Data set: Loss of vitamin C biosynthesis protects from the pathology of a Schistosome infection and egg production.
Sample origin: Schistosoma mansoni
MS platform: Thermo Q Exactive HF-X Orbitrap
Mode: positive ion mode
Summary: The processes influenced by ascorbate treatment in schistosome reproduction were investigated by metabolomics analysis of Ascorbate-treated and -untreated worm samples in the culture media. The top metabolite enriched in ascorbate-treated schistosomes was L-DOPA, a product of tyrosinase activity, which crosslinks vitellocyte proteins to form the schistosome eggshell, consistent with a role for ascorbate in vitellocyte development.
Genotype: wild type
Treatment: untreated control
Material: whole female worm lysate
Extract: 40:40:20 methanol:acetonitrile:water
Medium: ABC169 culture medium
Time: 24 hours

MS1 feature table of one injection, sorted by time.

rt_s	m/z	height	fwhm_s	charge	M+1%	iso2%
11	225.381	2.0e3	15	-	-	-
14	225.378	3.7e3	18	-	-	-
16	77.861	1.2e3	8	-	-	-
19	223.063	2.2e3	11	-	-	-
19	77.816	1.1e3	16	-	-	-
23	225.374	3.5e3	12	-	-	-
24	77.805	1.0e3	16	-	-	-
26	77.861	1.4e3	20	-	-	-
33	300.471	1.6e3	11	-	-	-
42	100.361	8.2e2	12	-	-	-
46	300.470	2.0e3	57	-	-	-
47	77.838	9.9e2	35	-	-	-
53	77.804	1.0e3	23	-	-	-
57	77.860	1.4e3	12	-	-	-
65	445.118	1.5e6	10	-	-	-
66	175.111	2.2e6	6	-	-	-
66	652.497	2.2e6	6	-	-	-
66	167.142	2.1e6	8	-	-	-
66	251.164	1.9e6	11	-	-	-
66	106.073	1.8e6	6	-	-	-
66	774.595	1.7e6	12	1	53	-
66	730.564	1.7e6	5	-	-	-
66	385.163	1.7e6	9	-	-	-
66	128.070	1.5e6	6	-	-	-
66	369.168	1.4e6	9	-	-	-
66	153.127	1.4e6	16	-	-	-
66	400.304	1.4e6	7	-	-	-
66	708.486	1.3e6	7	-	-	-
66	311.220	1.2e6	8	-	-	-
66	199.168	1.2e6	6	-	-	-
66	83.085	1.1e6	17	-	-	-
66	377.191	1.1e6	8	-	-	-
66	528.408	9.9e5	7	-	-	-
66	438.378	9.9e5	11	-	-	-
66	239.200	9.0e5	9	-	-	-
67	686.539	2.7e6	7	-	-	-
67	644.492	2.6e6	9	-	-	-
67	576.408	2.6e6	6	-	-	-
67	488.356	2.5e6	8	-	-	-
67	316.225	2.5e6	11	-	-	-
